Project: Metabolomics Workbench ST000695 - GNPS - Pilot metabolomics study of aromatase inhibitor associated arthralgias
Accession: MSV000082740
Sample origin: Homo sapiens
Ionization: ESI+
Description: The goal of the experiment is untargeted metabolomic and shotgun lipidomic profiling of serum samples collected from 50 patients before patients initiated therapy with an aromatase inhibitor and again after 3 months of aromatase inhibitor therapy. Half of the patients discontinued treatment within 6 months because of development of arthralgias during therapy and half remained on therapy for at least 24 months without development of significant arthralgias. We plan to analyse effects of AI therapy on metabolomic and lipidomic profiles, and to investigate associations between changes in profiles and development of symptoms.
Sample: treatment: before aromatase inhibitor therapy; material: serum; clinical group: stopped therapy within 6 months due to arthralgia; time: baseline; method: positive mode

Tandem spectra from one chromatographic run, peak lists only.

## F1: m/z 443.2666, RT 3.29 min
{309.2081, 2007}
{323.2259, 9999}
{327.2210, 698}
{341.2350, 3401}
{383.2436, 2456}
{383.2762, 295}
{401.2495, 657}
{402.2437, 242}
{426.3103, 290}
{443.2610, 2859}

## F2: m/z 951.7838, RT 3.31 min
{309.2063, 319}
{323.2234, 396}
{383.2470, 270}
{607.4961, 1454}
{667.5117, 9999}
{685.4962, 281}
{891.7703, 782}
{951.7789, 2363}

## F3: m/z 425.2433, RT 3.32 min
{158.9760, 1078}
{172.9908, 1319}
{175.0059, 497}
{187.0054, 544}
{197.0636, 404}
{201.0210, 732}
{239.1528, 638}
{240.1520, 491}
{323.2307, 676}
{324.2283, 3425}
{342.2320, 1187}
{343.1920, 9999}
{361.2022, 1219}
{367.2783, 933}
{384.2196, 4250}
{384.2513, 1012}
{402.2169, 503}
{425.2374, 2023}

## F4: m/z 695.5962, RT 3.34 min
{59.0630, 1169}
{195.0363, 219}
{217.0161, 2232}
{350.3074, 538}
{351.1880, 245}
{351.3092, 9999}
{411.0428, 3218}
{411.2259, 424}
{429.0416, 487}
{501.3736, 1009}
{580.5348, 692}
{598.5039, 383}
{635.3913, 807}
{635.4643, 1251}
{635.4952, 296}
{642.3172, 530}
{660.4816, 201}
{695.6019, 2135}

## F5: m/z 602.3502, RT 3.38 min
{166.0212, 282}
{217.0180, 1130}
{219.1762, 189}
{220.1658, 217}
{221.1740, 891}
{222.1825, 191}
{249.1688, 236}
{250.1784, 1104}
{294.1614, 276}
{362.3003, 257}
{384.1834, 387}
{408.3066, 1492}
{482.2169, 409}
{500.2317, 229}
{540.1066, 136}
{542.2341, 647}
{549.5181, 137}
{602.3552, 9999}

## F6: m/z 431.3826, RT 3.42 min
{59.0624, 320}
{95.0871, 329}
{116.9689, 1503}
{134.9762, 450}
{161.0373, 819}
{163.1440, 444}
{173.1339, 313}
{175.1483, 591}
{193.1531, 345}
{195.0343, 5297}
{228.1957, 1289}
{237.0828, 8315}
{244.1882, 900}
{244.2591, 310}
{310.9772, 298}
{312.2963, 333}
{414.2984, 970}
{431.3840, 9999}

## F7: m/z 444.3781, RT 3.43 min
{59.0626, 5102}
{185.1566, 563}
{250.1792, 367}
{299.1583, 209}
{309.2170, 142}
{310.2098, 373}
{323.2235, 635}
{324.2282, 2226}
{342.2367, 383}
{365.2162, 174}
{384.2148, 297}
{384.2500, 831}
{399.2325, 121}
{399.2575, 1019}
{399.3263, 121}
{427.3063, 521}
{427.3251, 292}
{444.3774, 9999}

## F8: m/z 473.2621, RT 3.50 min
{59.0625, 1590}
{116.9629, 61}
{195.0330, 1011}
{237.0902, 124}
{279.0983, 655}
{393.2029, 64}
{413.2592, 99}
{473.2613, 9999}

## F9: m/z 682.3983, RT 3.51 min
{59.0643, 370}
{119.0855, 367}
{133.0658, 236}
{237.1598, 352}
{297.1258, 223}
{353.1873, 764}
{525.2119, 420}
{531.2748, 577}
{581.2792, 1635}
{608.2610, 345}
{609.2636, 213}
{637.3369, 9999}
{665.3389, 1139}

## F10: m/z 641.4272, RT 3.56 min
{59.0614, 272}
{111.0939, 233}
{195.0341, 340}
{203.1472, 252}
{219.1739, 9413}
{439.2052, 371}
{448.3888, 1218}
{519.1902, 403}
{582.3762, 1842}
{624.3519, 332}
{624.4172, 221}
{624.5054, 442}
{641.4287, 9999}

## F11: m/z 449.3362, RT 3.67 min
{59.0631, 9999}
{85.0689, 561}
{195.0358, 850}
{243.0183, 406}
{279.2375, 690}
{300.9537, 603}
{326.2260, 628}
{359.2035, 494}
{368.3487, 334}
{369.3028, 334}
{372.1017, 670}
{389.0804, 685}
{389.3365, 686}
{393.1470, 689}
{408.2780, 351}
{414.2943, 531}
{431.3804, 541}
{449.3385, 8608}

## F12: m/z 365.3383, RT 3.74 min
{59.0666, 1076}
{67.0557, 4588}
{109.1023, 9999}
{116.9657, 2525}
{157.1154, 2633}
{195.0395, 2934}
{203.0514, 5987}
{217.0197, 3440}
{239.2410, 2166}
{290.2062, 3581}
{330.2621, 3819}
{348.2478, 5228}
{348.2834, 3920}
{348.3071, 1307}

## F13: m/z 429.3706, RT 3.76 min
{59.0616, 927}
{59.0685, 1129}
{165.0909, 7145}
{195.0356, 3224}
{205.1244, 1802}
{309.0441, 1106}
{371.0338, 1213}
{371.0562, 4042}
{371.3137, 2830}
{383.3222, 3390}
{383.3501, 822}
{384.3228, 5348}
{384.3539, 823}
{385.2661, 1236}
{394.3684, 3333}
{411.1718, 1701}
{412.2987, 1278}
{429.3676, 9999}

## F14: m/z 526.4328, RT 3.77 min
{87.0443, 78}
{89.0623, 661}
{101.0633, 494}
{109.1014, 131}
{115.0780, 179}
{133.0833, 1182}
{177.1162, 570}
{195.0330, 496}
{217.0040, 123}
{327.1999, 3383}
{397.0970, 167}
{464.1655, 90}
{473.4658, 182}
{509.3288, 377}
{509.3957, 472}
{526.4361, 9999}

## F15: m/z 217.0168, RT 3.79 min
{83.0496, 69}
{98.9635, 340}
{98.9731, 453}
{99.0461, 75}
{101.0594, 114}
{111.0470, 720}
{115.9661, 531}
{118.0936, 247}
{128.0621, 86}
{133.9725, 571}
{155.0700, 1261}
{157.0182, 95}
{157.9741, 953}
{173.0792, 1433}
{175.9759, 402}
{175.9892, 754}
{199.0922, 535}
{217.0196, 9999}

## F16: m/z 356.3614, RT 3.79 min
{59.0633, 9999}
{249.1798, 663}
{311.2264, 740}
{321.1705, 1003}
{321.2565, 501}
{338.3376, 515}
{339.1818, 1031}
{339.3360, 387}
{356.3587, 5605}

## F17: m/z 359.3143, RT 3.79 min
{57.0686, 1036}
{59.0613, 1054}
{95.0869, 1070}
{256.9636, 440}
{257.9702, 881}
{267.2762, 1793}
{285.2723, 463}
{298.9494, 1897}
{299.0128, 1897}
{299.3085, 1898}
{299.3221, 712}
{313.1940, 3882}
{341.3016, 5464}
{342.0927, 9999}
{342.1190, 1014}
{359.3191, 8058}

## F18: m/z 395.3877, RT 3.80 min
{57.0809, 176}
{59.0649, 1164}
{76.0438, 1219}
{89.0574, 440}
{107.0884, 724}
{109.0964, 487}
{116.9697, 504}
{121.1001, 256}
{151.1444, 287}
{165.1612, 899}
{195.0349, 2279}
{201.0471, 1322}
{274.2068, 386}
{274.9423, 2319}
{324.2077, 5248}
{377.3568, 1359}
{378.2528, 2719}
{395.3865, 9999}

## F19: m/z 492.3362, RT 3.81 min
{113.0978, 202}
{116.9635, 768}
{195.0351, 7040}
{251.0466, 2863}
{307.1076, 2442}
{363.1685, 6010}
{419.2339, 5512}
{439.3230, 397}
{457.3387, 405}
{475.2812, 2169}
{475.2958, 2242}
{475.3195, 413}
{492.3409, 9999}

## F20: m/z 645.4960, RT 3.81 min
{59.0646, 137}
{184.0728, 5043}
{645.4949, 9999}

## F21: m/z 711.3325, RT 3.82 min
{59.0608, 547}
{59.0711, 912}
{711.3281, 9999}

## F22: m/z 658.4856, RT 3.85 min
{133.0660, 408}
{177.0914, 2724}
{184.0673, 68}
{459.2520, 349}
{459.2726, 262}
{559.2959, 104}
{595.5122, 122}
{597.4045, 61}
{598.3950, 123}
{598.4247, 612}
{616.4314, 163}
{641.3817, 341}
{658.4880, 9999}

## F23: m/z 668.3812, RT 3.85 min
{353.1848, 1009}
{595.2961, 1131}
{651.3574, 9999}
{668.3867, 1846}

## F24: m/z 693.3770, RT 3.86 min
{59.0633, 644}
{633.4224, 159}
{693.3748, 9999}

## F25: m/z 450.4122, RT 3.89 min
{59.0628, 1741}
{71.0855, 553}
{89.0613, 1012}
{133.0876, 860}
{151.0964, 1649}
{155.0692, 965}
{195.0368, 1478}
{217.1125, 439}
{283.2747, 452}
{329.3022, 973}
{341.0498, 1376}
{347.3143, 9999}
{373.0975, 460}
{415.3533, 2218}
{433.1481, 1055}
{433.2077, 8188}
{433.3846, 4748}
{450.4146, 5346}

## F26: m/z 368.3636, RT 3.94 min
{59.0632, 5514}
{87.0466, 779}
{101.0599, 5954}
{149.0234, 1159}
{159.1044, 958}
{175.1329, 553}
{195.0356, 557}
{217.1423, 587}
{221.0761, 565}
{307.9891, 500}
{310.3094, 1505}
{323.2148, 683}
{333.2056, 1802}
{333.2833, 1663}
{351.2337, 9999}
{351.2869, 1139}
{351.3388, 1281}
{368.3632, 4810}

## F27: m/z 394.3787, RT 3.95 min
{59.0628, 9999}
{133.0903, 293}
{149.0204, 300}
{195.1205, 966}
{232.9767, 206}
{293.0012, 280}
{335.1196, 420}
{359.2567, 365}
{377.2606, 366}
{377.3103, 246}
{377.3280, 1105}
{394.3788, 4763}

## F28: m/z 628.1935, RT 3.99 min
{73.0473, 228}
{207.0350, 447}
{223.0650, 2035}
{241.0816, 282}
{266.9986, 1671}
{281.0518, 1805}
{297.0833, 971}
{341.0233, 1568}
{355.0700, 8022}
{371.1009, 9999}
{429.0880, 1583}
{445.1203, 2678}
{593.1595, 696}
{611.1670, 372}
{628.1928, 5839}

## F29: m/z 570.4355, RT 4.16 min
{101.0600, 138}
{133.0653, 421}
{177.0900, 4733}
{263.2436, 210}
{281.2495, 133}
{371.2144, 1280}
{444.9993, 130}
{489.4688, 1180}
{499.4480, 475}
{507.4665, 157}
{507.4830, 252}
{510.2150, 122}
{517.4600, 1103}
{535.4716, 867}
{553.4799, 1141}
{570.4358, 9999}

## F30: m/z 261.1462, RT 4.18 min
{98.9762, 9999}
{99.9815, 3684}
{140.0047, 2250}
{141.0062, 3025}
{159.0001, 2697}
{159.0325, 449}
{159.0660, 300}
{159.9723, 3005}
{160.0295, 1804}
{177.0867, 633}
{201.0269, 1684}
{201.0480, 1011}
{201.0669, 674}
{220.0589, 1410}

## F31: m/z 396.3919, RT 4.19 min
{55.0549, 220}
{57.0729, 352}
{59.0633, 9999}
{87.0453, 237}
{101.0597, 1669}
{121.0285, 280}
{149.0232, 7275}
{249.0677, 268}
{261.1538, 548}
{343.2308, 314}
{355.2680, 1119}
{361.2041, 1450}
{379.2087, 3266}
{379.2458, 496}
{396.3936, 5331}

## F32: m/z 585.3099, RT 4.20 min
{116.9686, 1048}
{134.9788, 263}
{195.0356, 9999}
{585.3093, 1449}

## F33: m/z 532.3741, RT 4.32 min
{116.9683, 1118}
{119.0843, 217}
{152.9866, 273}
{195.0355, 9999}
{351.2520, 565}
{352.2592, 1022}
{369.2675, 353}
{370.2780, 340}
{412.2860, 224}
{472.3316, 288}
{515.3823, 451}
{532.3816, 1503}

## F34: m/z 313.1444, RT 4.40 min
{59.0616, 812}
{91.0559, 9750}
{118.0874, 1922}
{119.0903, 997}
{149.0220, 9999}
{149.0437, 697}
{205.0839, 3759}
{239.0687, 1059}
{313.1418, 1919}

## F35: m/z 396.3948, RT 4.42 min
{57.0716, 209}
{59.0630, 9999}
{71.0864, 231}
{101.0602, 619}
{113.1326, 345}
{119.0709, 224}
{149.0233, 4423}
{249.0768, 642}
{261.1487, 640}
{361.1976, 239}
{378.1754, 280}
{379.2106, 2047}
{379.2478, 378}
{396.3958, 3755}

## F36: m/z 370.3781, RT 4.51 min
{59.0623, 8012}
{101.0634, 392}
{119.0840, 266}
{208.1690, 264}
{212.2435, 426}
{227.1227, 368}
{310.9663, 344}
{324.3128, 527}
{325.2843, 1034}
{325.3279, 6425}
{335.2160, 536}
{352.1660, 275}
{352.3224, 641}
{352.3594, 275}
{353.2037, 367}
{353.2537, 710}
{353.3363, 1376}
{370.3816, 9999}

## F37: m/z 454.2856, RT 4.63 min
{101.0600, 749}
{141.0908, 499}
{149.0234, 461}
{155.9961, 812}
{170.0092, 602}
{184.0275, 1537}
{212.0609, 413}
{226.0743, 379}
{240.0947, 650}
{296.1473, 433}
{376.2937, 814}
{394.2580, 9999}
{403.9334, 380}
{413.2646, 1664}
{419.3867, 4619}
{437.2878, 526}
{437.3947, 3291}
{454.2867, 8700}

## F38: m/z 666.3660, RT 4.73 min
{279.1100, 204}
{433.1534, 269}
{453.1173, 208}
{509.1860, 1152}
{565.2418, 620}
{621.3069, 9774}
{666.3646, 9999}

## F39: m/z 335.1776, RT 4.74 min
{57.0736, 1507}
{85.1074, 1841}
{159.0746, 839}
{183.0251, 1800}
{215.1446, 2439}
{223.0511, 8942}
{243.1776, 6225}
{269.1864, 1091}
{271.2030, 6571}
{279.1241, 9999}
{283.1414, 2239}
{300.2181, 1152}

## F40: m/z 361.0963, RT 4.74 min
{98.9736, 739}
{159.0893, 937}
{163.0734, 1581}
{163.0847, 553}
{165.0383, 477}
{187.1494, 508}
{195.0387, 519}
{215.1385, 454}
{223.0522, 3328}
{229.0067, 843}
{240.9914, 1826}
{241.9972, 578}
{249.0699, 489}
{279.1139, 1551}
{305.0290, 1730}
{319.9749, 665}
{344.2405, 1034}
{361.0916, 9999}

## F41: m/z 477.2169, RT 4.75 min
{57.0744, 288}
{147.1175, 262}
{159.0788, 353}
{193.0403, 294}
{213.1612, 477}
{215.1426, 1258}
{223.0531, 1809}
{243.1729, 348}
{271.2049, 1761}
{279.1144, 3349}
{305.0334, 1551}
{335.1776, 6640}
{361.0947, 4653}
{417.1583, 9999}
{477.2101, 323}

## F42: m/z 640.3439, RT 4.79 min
{223.0522, 317}
{224.0555, 248}
{272.2093, 228}
{279.1149, 263}
{280.1180, 318}
{335.1768, 253}
{336.1804, 392}
{337.1840, 312}
{454.1259, 541}
{455.1279, 644}
{509.1837, 274}
{510.1880, 1660}
{511.1907, 2890}
{566.2490, 727}
{567.2527, 2756}
{622.3115, 666}
{623.3129, 9999}
{640.3401, 1498}

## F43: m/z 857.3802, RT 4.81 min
{116.9682, 290}
{195.0353, 2263}
{237.0826, 9999}
{737.2488, 1020}
{857.3799, 4328}

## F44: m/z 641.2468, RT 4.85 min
{455.1288, 256}
{456.1302, 282}
{510.1875, 286}
{511.1894, 1077}
{512.1920, 1400}
{567.2522, 530}
{568.2555, 1393}
{623.3155, 994}
{624.3185, 9999}

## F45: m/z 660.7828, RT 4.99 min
{184.0713, 2087}
{509.1870, 2524}
{565.2430, 2161}
{600.4382, 7881}
{621.3063, 7319}
{625.4916, 1399}
{627.1745, 1226}
{643.3981, 1419}
{643.4419, 1064}
{643.4657, 1419}
{643.4966, 1064}
{652.2719, 9999}
{660.7817, 9346}

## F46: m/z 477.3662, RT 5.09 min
{59.0628, 5732}
{133.0846, 196}
{195.0398, 224}
{259.0665, 242}
{279.1131, 614}
{335.1837, 690}
{361.0940, 286}
{363.3026, 251}
{380.3427, 478}
{395.2602, 150}
{399.3589, 151}
{416.9899, 288}
{417.1247, 231}
{417.1608, 770}
{436.1491, 157}
{442.3205, 396}
{460.2837, 748}
{477.3683, 9999}

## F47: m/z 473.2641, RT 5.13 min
{59.0632, 2531}
{59.0869, 100}
{116.9699, 547}
{134.9795, 114}
{195.0370, 2505}
{237.0843, 979}
{279.0973, 1225}
{293.0010, 112}
{361.1525, 697}
{390.9716, 193}
{417.1529, 1115}
{473.2622, 9999}

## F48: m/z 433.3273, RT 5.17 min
{57.0697, 596}
{71.0884, 1588}
{85.1026, 1987}
{119.0884, 2068}
{120.0907, 1038}
{135.0799, 891}
{141.1715, 938}
{149.0232, 4282}
{195.0370, 882}
{275.1564, 1047}
{281.1493, 794}
{289.1857, 1841}
{293.1689, 811}
{307.1975, 1937}
{416.2011, 621}
{416.2277, 6601}
{416.2774, 966}
{433.3265, 9999}

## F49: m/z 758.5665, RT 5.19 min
{184.0728, 1678}
{515.4617, 387}
{638.4553, 256}
{639.4515, 961}
{697.5253, 354}
{698.4711, 86}
{698.5247, 3899}
{758.5627, 9999}

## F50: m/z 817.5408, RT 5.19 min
{163.1109, 843}
{179.1068, 359}
{219.1742, 2339}
{364.1872, 290}
{470.2254, 1048}
{503.2890, 426}
{526.2911, 671}
{576.2639, 1689}
{632.3297, 3376}
{688.3928, 8280}
{697.5259, 413}
{713.4904, 680}
{744.4520, 2402}
{757.5195, 446}
{757.5479, 303}
{759.5589, 333}
{800.5128, 1450}
{817.5439, 9999}

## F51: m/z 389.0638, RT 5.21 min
{116.9686, 2866}
{134.9786, 404}
{152.9887, 226}
{195.0359, 9999}
{371.0527, 1996}
{389.0628, 710}

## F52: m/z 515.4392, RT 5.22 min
{59.0629, 5921}
{113.0954, 160}
{171.1467, 1539}
{195.0355, 489}
{357.2505, 142}
{455.2457, 320}
{498.3448, 335}
{515.4353, 9999}

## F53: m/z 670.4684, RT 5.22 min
{111.0485, 216}
{119.0865, 2179}
{129.0569, 465}
{135.0826, 369}
{239.2381, 2170}
{367.2939, 471}
{385.2946, 4362}
{501.3538, 3232}
{501.3882, 482}
{519.3633, 7304}
{533.5092, 378}
{625.3847, 410}
{629.2943, 411}
{653.3759, 2198}
{653.4359, 9999}
{670.4621, 9384}

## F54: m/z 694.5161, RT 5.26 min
{184.0742, 348}
{236.2434, 263}
{237.0841, 66}
{280.2556, 72}
{448.7818, 604}
{458.4185, 1863}
{474.4658, 963}
{492.4829, 665}
{579.4955, 343}
{579.5278, 2661}
{579.5470, 1614}
{624.4061, 428}
{664.9692, 882}
{694.5155, 9999}

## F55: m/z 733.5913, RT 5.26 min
{184.0740, 4746}
{675.5367, 9999}
{733.5846, 3454}

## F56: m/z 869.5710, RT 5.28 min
{184.0726, 2374}
{675.5380, 9999}
{697.5148, 214}
{869.5620, 2612}

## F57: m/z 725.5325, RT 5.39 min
{184.0735, 1322}
{520.4973, 229}
{540.4702, 1178}
{541.4796, 1895}
{542.4800, 5925}
{664.4667, 529}
{665.4661, 1820}
{666.4730, 9999}

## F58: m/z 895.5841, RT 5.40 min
{184.0733, 1601}
{701.5562, 9999}
{895.5833, 1793}

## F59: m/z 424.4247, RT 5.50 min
{59.0628, 9999}
{89.0623, 785}
{101.0647, 211}
{133.0858, 338}
{149.0221, 1135}
{152.9982, 484}
{195.0368, 527}
{230.2505, 679}
{239.1512, 2507}
{364.1937, 453}
{364.2605, 1227}
{364.7565, 240}
{406.3185, 423}
{407.3347, 861}
{407.3565, 550}
{413.4776, 256}
{424.4256, 6303}

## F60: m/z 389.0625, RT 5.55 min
{116.9681, 2629}
{134.9779, 411}
{195.0359, 9999}
{371.0539, 1858}
{389.0655, 691}

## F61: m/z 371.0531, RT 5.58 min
{59.0646, 1662}
{116.9686, 2588}
{184.8509, 1396}
{195.0373, 9999}
{232.9769, 294}
{268.2691, 946}
{268.9599, 211}
{269.9653, 211}
{310.9763, 1131}
{310.9939, 4560}
{329.0036, 1813}
{329.0220, 698}
{371.0575, 7397}

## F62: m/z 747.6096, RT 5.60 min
{184.0729, 2639}
{689.5515, 9999}
{747.6014, 4050}

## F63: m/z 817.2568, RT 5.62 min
{59.0637, 1242}
{179.1051, 1955}
{184.0731, 981}
{189.1601, 406}
{219.1731, 4631}
{220.1759, 909}
{233.1917, 980}
{234.1919, 406}
{346.1743, 659}
{526.2960, 1117}
{582.3367, 855}
{632.3405, 445}
{688.3957, 774}
{757.4807, 366}
{786.4964, 621}
{800.5417, 3257}
{804.5483, 502}
{817.2531, 9999}

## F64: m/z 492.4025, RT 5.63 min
{141.1656, 244}
{149.0224, 501}
{251.0426, 1788}
{289.1676, 349}
{307.1080, 1861}
{363.1715, 5781}
{419.2358, 3916}
{447.3435, 3579}
{457.3282, 658}
{457.3629, 878}
{475.2927, 9999}
{492.4037, 4375}

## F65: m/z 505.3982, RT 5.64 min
{59.0626, 8334}
{408.3565, 588}
{444.9721, 1227}
{470.3647, 210}
{505.3969, 9999}

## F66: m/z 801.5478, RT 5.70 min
{203.1427, 493}
{219.1734, 9999}
{728.4585, 516}
{784.5217, 3047}
{801.5454, 5649}

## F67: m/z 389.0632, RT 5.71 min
{116.9680, 2368}
{134.9793, 326}
{195.0355, 9999}
{329.0053, 364}
{371.0547, 2062}
{389.0634, 850}

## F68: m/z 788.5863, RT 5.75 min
{184.0721, 1471}
{594.4810, 334}
{730.5334, 9999}
{788.5945, 1874}

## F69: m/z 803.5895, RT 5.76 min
{203.1428, 217}
{219.1742, 9999}
{220.1776, 7913}
{221.1804, 1957}
{730.4641, 326}
{786.5293, 2727}

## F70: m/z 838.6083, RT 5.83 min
{184.0731, 1133}
{780.5496, 9999}
{838.6021, 1903}

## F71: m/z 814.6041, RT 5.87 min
{184.0729, 1355}
{756.5503, 9999}
{814.6016, 1929}

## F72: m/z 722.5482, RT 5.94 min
{124.9996, 77}
{184.0731, 535}
{264.2651, 67}
{280.2593, 224}
{346.0090, 55}
{462.8001, 220}
{502.4957, 870}
{520.5073, 734}
{638.4164, 94}
{682.4484, 230}
{685.5625, 73}
{693.0067, 588}
{693.5283, 53}
{703.5587, 197}
{703.5850, 289}
{704.6038, 62}
{722.5450, 9999}

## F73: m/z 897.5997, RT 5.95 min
{184.0730, 1725}
{703.5713, 9999}
{897.5970, 1678}

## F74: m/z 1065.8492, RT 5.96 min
{184.0723, 1741}
{542.4908, 560}
{627.5306, 649}
{666.4850, 823}
{685.5529, 254}
{703.5712, 9999}
{704.5740, 1650}
{725.5558, 8651}
{726.5540, 355}
{1065.8384, 3222}
